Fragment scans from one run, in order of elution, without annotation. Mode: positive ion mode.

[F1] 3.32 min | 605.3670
(382.2432,100)
(383.2462,26)
(605.3726,26)
(290.1762,24)
(204.1021,15)
(380.2674,9)
(423.2534,7)
(384.2465,6)
(206.1619,6)
(178.1268,5)
(407.2546,5)
(496.3284,5)
(426.2588,5)
(236.1723,4)

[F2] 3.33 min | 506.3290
(506.3291,100)
(137.0731,42)
(308.1277,15)
(392.2483,7)
(290.1149,5)
(364.2480,4)
(266.1201,3)
(309.1353,3)
(471.1255,2)
(152.0318,2)
(248.1021,2)
(393.2631,2)
(365.2531,2)
(120.0480,2)

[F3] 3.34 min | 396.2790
(142.0517,100)
(334.2773,25)
(396.2808,23)
(124.0408,15)
(379.2540,13)
(192.1416,11)
(378.2666,9)
(321.2048,8)
(129.0707,6)
(263.1641,5)
(121.0989,5)
(295.2278,5)
(279.1931,5)
(335.2815,4)

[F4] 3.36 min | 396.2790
(142.0509,100)
(334.2784,31)
(396.2794,28)
(124.0409,15)
(192.1478,14)
(265.1752,12)
(379.2523,11)
(378.2710,11)
(337.2302,8)
(120.0711,8)
(119.0890,8)
(322.2051,8)
(74.0627,7)
(293.1725,7)

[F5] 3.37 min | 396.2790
(142.0514,100)
(334.2787,43)
(396.2786,39)
(265.1771,23)
(337.2318,21)
(192.1439,20)
(378.2674,19)
(279.1815,16)
(119.0899,15)
(379.2483,15)
(336.2265,14)
(308.1959,12)
(293.1724,12)
(251.1625,12)

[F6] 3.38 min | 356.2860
(74.0633,100)
(102.0587,97)
(120.0692,81)
(93.0733,17)
(95.0892,17)
(81.0733,17)
(79.0582,15)
(84.0476,13)
(121.1067,10)
(91.0564,8)
(103.0620,7)
(135.1205,7)
(107.0902,7)
(67.0571,6)

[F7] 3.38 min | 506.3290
(506.3288,100)
(137.0721,59)
(308.1315,10)
(392.2465,8)
(364.2543,7)
(290.1188,7)
(248.1082,4)
(152.0355,3)
(138.0746,3)
(266.1154,2)
(488.3178,2)
(194.0535,2)
(393.2492,2)
(365.2545,2)

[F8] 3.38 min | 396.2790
(142.0506,100)
(396.2804,22)
(378.2663,19)
(334.2837,17)
(119.0888,17)
(141.9808,16)
(135.1046,16)
(169.9684,15)
(379.2391,14)
(192.1435,14)
(293.1769,14)
(378.2892,12)
(167.0673,11)
(321.2093,10)

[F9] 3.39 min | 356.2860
(102.0586,100)
(74.0633,89)
(120.0693,83)
(95.0887,20)
(81.0729,19)
(79.0573,17)
(93.0731,17)
(84.0477,13)
(121.1041,11)
(107.0887,8)
(83.0889,8)
(135.1223,8)
(97.1057,5)
(109.1045,5)

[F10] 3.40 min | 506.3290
(506.3296,100)
(137.0727,62)
(308.1305,9)
(392.2502,9)
(364.2524,6)
(194.0458,4)
(248.1036,4)
(290.1226,3)
(365.2587,2)
(175.1088,2)
(266.1182,2)
(192.1451,2)
(290.1049,2)
(162.1301,2)

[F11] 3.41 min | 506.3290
(506.3294,100)
(137.0718,47)
(308.1312,11)
(364.2605,7)
(392.2451,6)
(290.1180,5)
(248.1074,5)
(138.0686,3)
(365.2530,2)
(202.1273,2)
(266.1197,2)
(148.1183,2)
(203.1171,2)
(249.0968,1)

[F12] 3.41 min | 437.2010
(437.2056,100)
(170.1027,23)
(120.0832,21)
(299.2676,14)
(117.0710,11)
(201.1283,10)
(188.1032,9)
(268.2743,9)
(178.1265,9)
(308.1574,9)
(84.0842,7)
(91.0596,7)
(182.1090,7)
(97.9627,7)

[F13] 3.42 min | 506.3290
(506.3286,100)
(137.0715,57)
(364.2488,8)
(392.2506,6)
(266.1161,6)
(290.1191,5)
(308.1245,5)
(248.1070,5)
(393.2546,4)
(130.0626,4)
(174.1303,4)
(192.1408,4)
(385.2522,4)
(138.0748,3)

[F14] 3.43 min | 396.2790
(321.2055,100)
(336.2308,67)
(263.1588,59)
(192.1413,58)
(142.0510,57)
(265.1778,49)
(337.2422,42)
(190.1295,41)
(169.9753,41)
(339.2154,40)
(379.2514,40)
(264.1668,35)
(110.1002,34)
(266.1811,34)

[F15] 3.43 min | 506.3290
(506.3282,100)
(137.0735,54)
(308.1357,13)
(392.2483,12)
(364.2547,7)
(266.1223,5)
(91.0578,5)
(136.0714,5)
(290.1301,5)
(281.1786,4)
(192.9827,4)
(152.0417,4)
(110.0624,4)
(147.0565,4)

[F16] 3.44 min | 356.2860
(74.0628,100)
(120.0697,88)
(102.0584,88)
(95.0880,47)
(93.0726,38)
(79.0607,28)
(83.0868,28)
(81.0731,21)
(91.0577,13)
(315.1462,12)
(171.1163,11)
(162.0300,10)
(174.1033,10)
(84.0468,9)

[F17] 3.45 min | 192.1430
(134.1005,100)
(120.0853,74)
(106.0676,54)
(121.0926,33)
(122.0982,31)
(107.0753,27)
(119.0904,18)
(118.0708,17)
(105.0724,15)
(91.0572,13)
(165.0696,12)
(77.0408,12)
(134.0608,12)
(135.1022,11)

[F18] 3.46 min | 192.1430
(134.1014,100)
(120.0849,84)
(106.0691,59)
(122.1006,35)
(178.0785,31)
(121.0939,28)
(165.0743,25)
(107.0804,25)
(134.0611,25)
(105.0711,25)
(151.0682,21)
(148.1151,18)
(119.0755,18)
(150.0579,17)

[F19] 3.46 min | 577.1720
(228.0925,100)
(350.0897,65)
(577.1700,36)
(443.1099,33)
(559.1620,23)
(392.1018,23)
(444.1092,17)
(374.0923,15)
(229.0969,14)
(469.1229,11)
(495.1407,11)
(224.9644,8)
(192.0678,8)
(481.1299,7)

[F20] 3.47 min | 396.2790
(379.2455,100)
(265.1775,62)
(192.1431,53)
(190.1296,46)
(364.2226,45)
(336.2274,45)
(321.2025,43)
(355.2448,41)
(263.1594,40)
(293.1740,39)
(322.2082,36)
(390.0805,35)
(158.0995,35)
(293.2065,33)

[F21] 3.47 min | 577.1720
(228.0925,100)
(350.0882,65)
(577.1747,59)
(443.1118,31)
(351.0899,17)
(376.0994,15)
(229.0974,13)
(559.1646,13)
(402.0966,12)
(186.0802,12)
(392.1031,11)
(352.0854,11)
(84.0833,11)
(374.1013,10)

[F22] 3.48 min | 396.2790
(110.0729,100)
(142.0522,93)
(336.2243,79)
(265.1762,79)
(190.1312,74)
(337.2278,69)
(279.1944,60)
(364.2159,54)
(251.1611,48)
(293.1708,47)
(321.1984,47)
(322.2032,44)
(390.0818,44)
(110.1041,43)

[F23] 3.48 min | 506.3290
(506.3321,100)
(137.0744,51)
(308.1305,16)
(386.4298,10)
(182.0598,9)
(317.1821,8)
(188.0180,6)
(211.1299,6)
(270.1602,6)
(216.1329,5)
(309.1386,5)
(150.1296,5)
(179.0930,5)
(466.2625,5)

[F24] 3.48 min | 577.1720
(228.0905,100)
(350.0902,51)
(577.1783,50)
(443.1172,36)
(376.0704,29)
(515.1400,22)
(559.1549,20)
(351.0958,18)
(210.0777,15)
(415.1137,15)
(392.0856,11)
(290.9971,11)
(352.0950,11)
(495.1437,10)

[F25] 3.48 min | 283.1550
(91.0571,100)
(198.9377,76)
(140.0192,30)
(143.0879,25)
(168.0475,23)
(167.0231,23)
(180.9256,23)
(123.0924,22)
(118.0744,20)
(108.0920,19)
(129.0720,19)
(226.9299,19)
(96.0851,18)
(135.1046,18)

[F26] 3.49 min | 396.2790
(192.1473,100)
(390.0782,83)
(336.2275,83)
(190.1286,78)
(337.2328,71)
(110.0727,69)
(265.1747,63)
(279.1836,55)
(251.1584,54)
(321.2003,49)
(249.1485,43)
(263.1633,42)
(110.1013,41)
(379.2442,40)

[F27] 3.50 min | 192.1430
(134.0999,100)
(120.0871,63)
(148.1160,39)
(106.0674,37)
(178.0761,25)
(91.0598,25)
(107.0732,21)
(158.1016,19)
(121.0881,19)
(135.1031,18)
(79.0591,17)
(107.0548,17)
(150.0601,16)
(117.0740,16)

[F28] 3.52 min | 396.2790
(110.0736,100)
(192.1448,78)
(265.1770,52)
(322.2086,46)
(337.2328,44)
(390.0877,43)
(263.1581,40)
(110.1017,38)
(251.1596,35)
(336.2249,35)
(379.2450,35)
(279.1856,34)
(142.0515,32)
(355.2396,31)

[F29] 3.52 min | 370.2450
(120.0687,100)
(102.0592,61)
(287.8545,48)
(91.0575,47)
(74.0614,43)
(192.1463,37)
(122.1008,36)
(93.0719,30)
(130.0532,27)
(149.1228,25)
(84.0466,22)
(95.0877,21)
(96.0790,19)
(224.1173,18)

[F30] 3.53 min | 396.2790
(110.0758,100)
(265.1732,92)
(390.0850,68)
(322.2137,51)
(263.1620,49)
(321.2029,48)
(379.2426,47)
(337.2340,46)
(293.1737,45)
(190.1307,40)
(70.0708,35)
(266.1840,33)
(192.1432,30)
(122.0979,29)

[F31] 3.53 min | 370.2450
(74.0631,100)
(192.1432,60)
(102.0584,57)
(287.8557,54)
(120.0714,38)
(190.1305,35)
(91.0611,35)
(121.1016,34)
(149.1261,33)
(226.1315,33)
(122.1052,26)
(93.0715,24)
(159.1056,23)
(84.0471,21)

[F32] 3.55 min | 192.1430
(134.1001,100)
(120.0847,59)
(121.0918,35)
(106.0685,33)
(118.0670,20)
(148.1167,15)
(107.0751,15)
(119.0727,12)
(132.0877,11)
(108.0842,9)
(135.0489,8)
(91.0578,7)
(165.0767,7)
(94.0688,7)

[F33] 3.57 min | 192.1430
(120.0841,100)
(134.1004,90)
(106.0697,62)
(107.0770,40)
(148.1163,38)
(121.0911,33)
(135.1009,22)
(77.0420,19)
(122.0975,18)
(118.0675,16)
(119.0746,16)
(189.0790,15)
(91.0502,13)
(91.0605,11)

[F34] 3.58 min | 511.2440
(407.2281,100)
(408.2309,18)
(241.0900,10)
(217.1262,8)
(105.0740,5)
(117.0728,5)
(91.0585,5)
(129.0739,5)
(155.0898,4)
(145.1057,2)

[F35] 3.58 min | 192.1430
(134.0990,100)
(120.0844,75)
(106.0679,34)
(107.0784,33)
(121.0912,22)
(119.0770,17)
(91.0562,14)
(77.0425,14)
(105.0731,13)
(122.0980,13)
(149.1203,12)
(93.0719,12)
(132.0876,11)
(135.1046,9)

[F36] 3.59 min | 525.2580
(407.2284,100)
(408.2327,23)
(159.1221,12)
(348.0701,9)
(241.0903,7)
(195.1279,7)
(115.0551,6)
(200.1453,6)
(407.3038,6)
(131.0879,5)
(166.0837,5)
(91.0547,5)
(116.0607,5)
(148.1170,5)

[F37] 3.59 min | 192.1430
(134.1004,100)
(120.0837,53)
(106.0686,51)
(121.0924,25)
(107.0759,23)
(135.1044,19)
(118.0689,17)
(119.0753,14)
(77.0396,14)
(91.0559,13)
(148.1146,13)
(94.0661,12)
(132.0842,12)
(122.1001,11)

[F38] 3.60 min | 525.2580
(407.2285,100)
(408.2252,35)
(348.0733,16)
(129.0734,15)
(217.1219,14)
(131.0890,12)
(376.2148,11)
(388.0629,11)
(406.0689,11)
(350.0683,10)
(151.1128,10)
(192.1438,10)
(204.1282,10)
(153.0787,9)

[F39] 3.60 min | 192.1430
(120.0850,100)
(134.1016,77)
(106.0688,48)
(119.0750,31)
(122.0977,27)
(107.0742,24)
(118.0701,23)
(121.0942,23)
(148.1172,20)
(132.0836,18)
(160.1081,17)
(77.0420,17)
(94.0676,16)
(117.0575,15)

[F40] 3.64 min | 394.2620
(192.1416,100)
(121.0925,77)
(332.2616,21)
(142.0532,21)
(249.0638,20)
(161.1366,17)
(158.0937,16)
(173.0967,16)
(91.0591,16)
(293.2194,15)
(192.1039,15)
(193.1426,15)
(353.2338,15)
(311.2152,14)

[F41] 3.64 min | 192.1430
(134.1016,100)
(120.0835,93)
(106.0703,41)
(107.0762,36)
(121.0915,36)
(122.1009,35)
(148.1154,21)
(108.0837,20)
(165.0751,17)
(132.0845,14)
(94.0647,12)
(151.0572,12)
(107.0517,11)
(149.1229,11)

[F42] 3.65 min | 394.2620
(192.1456,100)
(142.0512,83)
(134.0994,69)
(293.2161,47)
(146.0993,41)
(214.1215,35)
(152.0300,35)
(190.1259,34)
(107.0822,33)
(174.1294,31)
(122.0977,31)
(309.1639,30)
(378.1958,26)
(121.0946,25)

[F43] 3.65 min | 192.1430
(134.1027,100)
(120.0850,46)
(107.0758,35)
(106.0682,27)
(135.1015,25)
(122.1009,24)
(121.0853,24)
(107.0520,22)
(115.0551,15)
(118.0682,11)
(91.0546,10)
(149.1207,10)
(136.0746,10)
(117.0756,9)

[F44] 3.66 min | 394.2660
(192.1427,100)
(172.1116,96)
(293.2162,84)
(332.2562,67)
(120.0866,63)
(119.0707,54)
(174.1348,53)
(249.1459,47)
(142.0529,37)
(149.1236,35)
(221.7891,33)
(155.0889,32)
(136.0848,30)
(215.1257,29)

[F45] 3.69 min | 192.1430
(134.1006,100)
(106.0680,89)
(120.0859,58)
(107.0758,49)
(122.0978,34)
(107.0505,32)
(165.0746,32)
(148.1155,27)
(105.0743,21)
(108.0832,21)
(91.0582,19)
(132.0842,16)
(93.0600,15)
(135.0995,15)

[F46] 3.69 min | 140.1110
(80.9770,100)
(98.9900,36)
(115.0564,10)
(89.0423,9)
(128.0638,8)
(82.0673,3)
(97.0132,3)
(101.0422,3)
(91.0581,3)
(99.0164,2)
(113.0444,2)
(94.8706,2)

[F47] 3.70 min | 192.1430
(134.1011,100)
(122.1008,62)
(107.0772,52)
(106.0677,49)
(120.0833,47)
(94.0690,35)
(77.0429,26)
(132.0845,23)
(121.0901,22)
(165.0745,21)
(95.0889,21)
(119.0753,15)
(148.1149,15)
(108.0799,14)

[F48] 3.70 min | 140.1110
(80.9767,100)
(98.9866,33)
(128.0660,18)
(115.0589,12)
(100.9655,8)
(62.9687,5)
(77.0438,4)
(80.0520,3)
(113.0410,3)
(81.9387,2)
(123.0961,2)
(79.0561,2)
(93.0450,2)
(127.0602,2)

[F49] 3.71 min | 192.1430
(122.0996,100)
(134.1004,88)
(120.0831,68)
(106.0695,54)
(107.0764,54)
(121.0930,44)
(77.0423,31)
(148.1190,27)
(94.0701,21)
(91.0521,19)
(105.0736,16)
(79.0586,14)
(103.0603,13)
(117.0611,9)

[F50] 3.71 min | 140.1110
(80.9755,100)
(98.9878,25)
(115.0582,12)
(77.0433,7)
(62.9673,7)
(82.0688,6)
(128.0625,4)
(127.0680,3)
(86.0154,2)
(96.0845,2)

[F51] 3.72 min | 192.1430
(134.1016,100)
(106.0687,99)
(122.0989,96)
(120.0838,86)
(107.0770,68)
(121.0921,51)
(77.0412,34)
(132.0845,28)
(108.0823,27)
(118.0677,25)
(135.1035,25)
(79.0568,22)
(123.1058,20)
(105.0733,17)

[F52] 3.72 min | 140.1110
(80.9775,100)
(98.9873,35)
(115.0562,18)
(62.9654,10)
(103.0606,4)
(102.0509,4)
(86.0203,3)
(91.0589,3)
(77.0410,2)
(140.1130,2)
(88.0324,2)
(114.0514,2)

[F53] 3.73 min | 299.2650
(154.0805,100)
(130.0822,62)
(200.8770,57)
(172.0761,51)
(169.0880,50)
(172.1134,47)
(107.0926,42)
(241.9992,42)
(169.0680,38)
(176.8109,35)
(263.2644,35)
(200.0960,33)
(200.9331,33)
(285.1137,32)

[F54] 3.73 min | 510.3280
(299.2644,100)
(114.0946,42)
(95.0892,27)
(300.2659,15)
(109.1048,12)
(81.0722,12)
(123.1203,9)
(243.2376,9)
(97.1045,7)
(85.1041,7)
(83.0881,6)
(111.1197,5)
(137.1354,4)
(71.0897,4)

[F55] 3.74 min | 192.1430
(122.0991,100)
(134.1000,71)
(106.0673,68)
(120.0866,40)
(107.0741,38)
(105.0733,27)
(94.0676,21)
(148.1169,21)
(121.0914,20)
(132.0824,19)
(91.0594,16)
(108.0835,16)
(77.0415,15)
(123.1024,14)

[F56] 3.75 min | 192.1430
(122.0991,100)
(134.1005,50)
(120.0846,40)
(106.0684,32)
(107.0762,32)
(108.0839,17)
(132.0860,16)
(91.0567,14)
(79.0589,14)
(121.0885,12)
(123.1037,11)
(118.0714,10)
(77.0405,10)
(148.1189,8)

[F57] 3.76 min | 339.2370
(119.0886,100)
(91.0581,69)
(93.0735,69)
(140.0205,61)
(121.1047,59)
(86.0976,56)
(133.1040,54)
(147.1214,54)
(148.1056,47)
(105.0755,43)
(171.1048,43)
(170.0976,38)
(182.0617,36)
(126.0950,34)

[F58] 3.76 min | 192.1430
(122.0999,100)
(134.1007,58)
(106.0684,41)
(107.0747,41)
(94.0682,27)
(108.0861,22)
(77.0431,21)
(120.0856,19)
(148.1165,16)
(121.0909,14)
(135.1029,14)
(123.1036,13)
(79.0580,12)
(80.0558,11)

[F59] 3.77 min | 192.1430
(122.1003,100)
(134.0998,62)
(106.0692,42)
(107.0774,34)
(120.0855,21)
(94.0694,15)
(79.0575,13)
(121.0917,13)
(108.0827,12)
(119.0800,11)
(105.0731,10)
(123.1053,10)
(148.1181,10)
(77.0421,9)

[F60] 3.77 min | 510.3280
(299.2632,100)
(114.0923,53)
(95.0889,37)
(109.1042,19)
(300.2666,13)
(81.0725,11)
(83.0881,9)
(85.1033,8)
(137.1359,8)
(71.0883,7)
(97.1040,7)
(243.2349,6)
(67.0589,6)
(123.1210,5)

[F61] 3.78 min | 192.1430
(122.1003,100)
(107.0759,27)
(134.1007,26)
(106.0695,25)
(94.0676,13)
(120.0847,13)
(108.0844,13)
(123.1029,12)
(91.0576,10)
(105.0726,9)
(121.0941,8)
(77.0410,8)
(79.0587,7)
(118.0682,6)

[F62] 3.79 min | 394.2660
(142.0520,100)
(332.2600,79)
(293.2134,66)
(309.1646,44)
(215.1260,33)
(374.2394,28)
(159.1133,27)
(84.0411,23)
(338.7161,23)
(311.1795,23)
(291.2085,22)
(136.1365,21)
(132.0497,21)
(120.0812,19)

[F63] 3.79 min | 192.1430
(122.0999,100)
(107.0756,37)
(106.0681,29)
(134.0989,22)
(120.0840,11)
(121.0919,10)
(108.0838,8)
(94.0692,8)
(79.0571,7)
(123.1035,6)
(118.0683,6)
(148.1165,6)
(96.0834,6)
(135.1068,5)

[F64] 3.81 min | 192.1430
(122.0999,100)
(107.0749,34)
(106.0694,31)
(134.1006,18)
(120.0845,14)
(108.0834,10)
(121.0932,9)
(123.1044,8)
(91.0569,8)
(94.0693,8)
(96.0831,7)
(79.0583,7)
(162.0950,7)
(148.1153,6)

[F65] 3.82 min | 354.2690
(308.2685,100)
(95.0914,87)
(210.8809,43)
(91.0575,38)
(142.0843,34)
(107.0740,33)
(127.1105,30)
(148.1189,26)
(188.8325,25)
(233.1468,25)
(102.0596,24)
(290.2511,24)
(115.0596,23)
(244.0539,23)

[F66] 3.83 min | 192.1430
(122.0994,100)
(107.0759,29)
(106.0685,29)
(134.1018,20)
(120.0837,14)
(94.0683,11)
(108.0830,11)
(79.0580,10)
(123.1060,10)
(95.0762,9)
(105.0743,6)
(132.0845,5)
(192.1424,5)
(91.0586,5)

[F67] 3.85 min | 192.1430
(122.1009,100)
(134.1004,37)
(120.0837,36)
(108.0823,29)
(106.0689,28)
(107.0765,28)
(123.1034,15)
(91.0544,10)
(80.0568,10)
(105.0740,10)
(94.0682,8)
(79.0587,8)
(107.0550,8)
(118.0704,7)

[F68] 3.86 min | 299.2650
(156.1434,100)
(172.1174,43)
(91.0584,18)
(182.1303,16)
(130.0736,13)
(182.1002,13)
(253.1467,13)
(167.0888,12)
(86.0652,12)
(257.0920,12)
(200.9373,12)
(137.0641,11)
(86.0921,11)
(173.1260,11)

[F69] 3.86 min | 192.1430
(122.1004,100)
(134.0990,62)
(107.0766,47)
(106.0680,32)
(120.0831,30)
(77.0422,23)
(93.0640,20)
(121.0912,18)
(91.0562,18)
(135.0974,18)
(192.1423,16)
(108.0836,15)
(94.0701,14)
(178.0747,13)

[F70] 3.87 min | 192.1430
(134.1004,100)
(122.1020,83)
(120.0840,70)
(106.0708,46)
(107.0758,45)
(108.0829,20)
(121.0923,19)
(162.1011,19)
(94.0710,17)
(158.0968,17)
(118.0673,16)
(132.0863,15)
(91.0606,13)
(165.0751,13)

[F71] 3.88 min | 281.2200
(91.0568,100)
(198.9358,61)
(77.0432,45)
(180.9259,33)
(165.0767,33)
(281.2214,32)
(158.0991,27)
(122.0917,26)
(98.0992,25)
(166.1250,25)
(123.0811,23)
(126.0355,21)
(122.1013,18)
(123.1132,16)

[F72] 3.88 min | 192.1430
(120.0840,100)
(134.1005,71)
(122.1015,59)
(148.1124,40)
(106.0693,30)
(79.0563,29)
(115.0622,28)
(108.0825,27)
(77.0436,27)
(71.9609,25)
(105.0737,25)
(107.0750,18)
(92.0537,18)
(107.0885,17)

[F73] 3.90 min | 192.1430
(134.0994,100)
(120.0847,68)
(106.0700,50)
(107.0762,50)
(122.0981,46)
(148.1134,33)
(107.0517,33)
(108.0833,32)
(121.0876,26)
(94.0683,25)
(91.0604,25)
(119.0766,23)
(95.0787,21)
(135.0505,19)

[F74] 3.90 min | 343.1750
(140.0207,100)
(224.1160,83)
(168.0516,58)
(126.0048,45)
(182.0704,23)
(154.0361,22)
(279.1583,18)
(127.0114,16)
(225.1218,10)
(97.1051,9)
(141.0232,8)
(128.0203,6)
(183.0713,6)
(98.0079,5)

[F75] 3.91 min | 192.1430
(134.0986,100)
(120.0843,84)
(122.0983,45)
(106.0691,44)
(121.0933,36)
(107.0484,22)
(91.0601,20)
(148.1171,18)
(107.0763,15)
(132.0798,14)
(105.0716,12)
(135.1013,12)
(92.0527,12)
(123.1004,12)

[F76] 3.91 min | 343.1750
(140.0203,100)
(224.1161,91)
(168.0520,54)
(126.0056,36)
(182.0676,30)
(279.1588,22)
(154.0382,22)
(127.0116,18)
(97.1040,12)
(225.1190,11)
(141.0244,11)
(128.0154,9)
(169.0559,8)
(183.0729,6)

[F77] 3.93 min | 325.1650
(209.8784,100)
(227.8908,28)
(293.1920,12)
(172.1180,11)
(278.1696,9)
(144.0842,8)
(207.8845,8)
(292.1862,8)
(173.1214,7)
(210.8795,7)
(167.0643,6)
(228.8921,5)
(245.9012,5)
(174.1270,4)

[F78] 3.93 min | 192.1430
(134.1001,100)
(120.0849,77)
(107.0752,51)
(106.0691,47)
(107.0528,40)
(123.0958,36)
(122.1041,32)
(121.0948,31)
(117.0628,29)
(148.1178,28)
(77.0418,18)
(151.0546,17)
(159.1060,15)
(119.0772,14)

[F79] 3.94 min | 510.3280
(299.2643,100)
(114.0951,96)
(300.2682,26)
(115.0975,7)
(338.3118,4)
(185.1438,4)
(132.1070,4)
(352.2440,3)
(397.2859,3)
(151.1550,3)
(378.2679,3)
(170.1035,3)
(275.0844,3)
(197.1306,2)

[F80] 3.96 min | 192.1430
(120.0833,100)
(106.0674,75)
(134.1011,71)
(107.0482,55)
(107.0765,31)
(121.0909,31)
(132.0846,29)
(77.0423,23)
(118.0658,20)
(79.0563,17)
(165.0711,16)
(108.0812,16)
(148.1149,15)
(149.1235,14)

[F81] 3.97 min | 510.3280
(299.2628,100)
(114.0951,94)
(300.2675,13)
(115.0992,3)
(132.1064,3)
(338.3080,2)

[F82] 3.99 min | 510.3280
(299.2633,100)
(114.0952,97)
(300.2654,17)
(115.0986,5)
(132.1066,5)
(375.1269,3)

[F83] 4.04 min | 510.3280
(114.0950,100)
(299.2634,92)
(300.2656,18)
(339.1686,6)
(132.1095,5)
(338.3074,5)
(246.1204,4)
(115.0975,4)
(396.2798,3)
(443.1925,3)
(243.2375,3)
(378.2649,3)
(307.0963,3)
(174.1347,3)

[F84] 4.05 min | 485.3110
(220.1348,100)
(178.1274,77)
(226.1748,36)
(221.1389,35)
(197.1301,27)
(207.1131,26)
(74.0644,24)
(136.1142,22)
(180.7994,19)
(110.0668,19)
(118.9070,17)
(131.0867,17)
(302.1720,17)
(97.9080,16)

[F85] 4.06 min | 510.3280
(299.2635,100)
(114.0949,65)
(300.2644,27)
(132.1047,9)
(115.0990,5)
(338.3081,4)
(265.0500,4)
(307.1006,4)
(280.1741,3)
(143.0873,2)
(123.1229,2)
(350.2399,2)
(376.0680,2)
(276.1655,2)

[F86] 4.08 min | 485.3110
(220.1361,100)
(74.0626,36)
(154.0588,31)
(178.1253,30)
(144.0844,29)
(184.1442,29)
(162.1288,28)
(221.1370,28)
(136.1126,27)
(192.1450,27)
(147.0448,26)
(195.1261,26)
(156.0984,26)
(443.3768,25)

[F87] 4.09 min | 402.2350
(190.1261,100)
(119.0757,55)
(120.0842,19)
(191.1346,16)
(172.1151,16)
(91.0574,12)
(123.0854,11)
(125.0998,9)
(157.0937,9)
(236.1348,8)
(282.2879,8)
(118.0710,7)
(103.0571,7)
(108.0597,6)

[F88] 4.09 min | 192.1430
(134.0993,100)
(120.0847,47)
(106.0687,41)
(121.0907,32)
(148.1170,21)
(91.0528,20)
(77.0439,15)
(107.0769,13)
(79.0539,13)
(133.0880,12)
(107.0671,12)
(149.1220,10)
(80.0517,10)
(135.1040,9)

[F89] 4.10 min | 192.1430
(134.1000,100)
(120.0857,63)
(106.0676,39)
(122.1027,20)
(121.0872,19)
(148.1177,16)
(108.0841,14)
(118.0682,14)
(107.0537,13)
(91.0589,13)
(107.0753,13)
(132.0868,12)
(151.0583,10)
(165.0742,9)

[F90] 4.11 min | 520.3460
(520.3424,100)
(137.0723,29)
(308.1272,16)
(290.1157,6)
(378.2769,3)
(266.1178,3)
(407.7883,3)
(405.2103,3)
(122.0951,2)
(248.1046,2)
(181.0940,2)
(182.0926,2)
(484.3254,1)
(406.2513,1)

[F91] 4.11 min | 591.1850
(364.1019,100)
(228.0925,93)
(591.1873,49)
(457.1284,37)
(365.1079,20)
(416.0982,15)
(224.9672,11)
(229.0952,11)
(323.0740,11)
(406.1155,11)
(495.1443,10)
(390.1220,10)
(458.1390,10)
(525.1586,10)
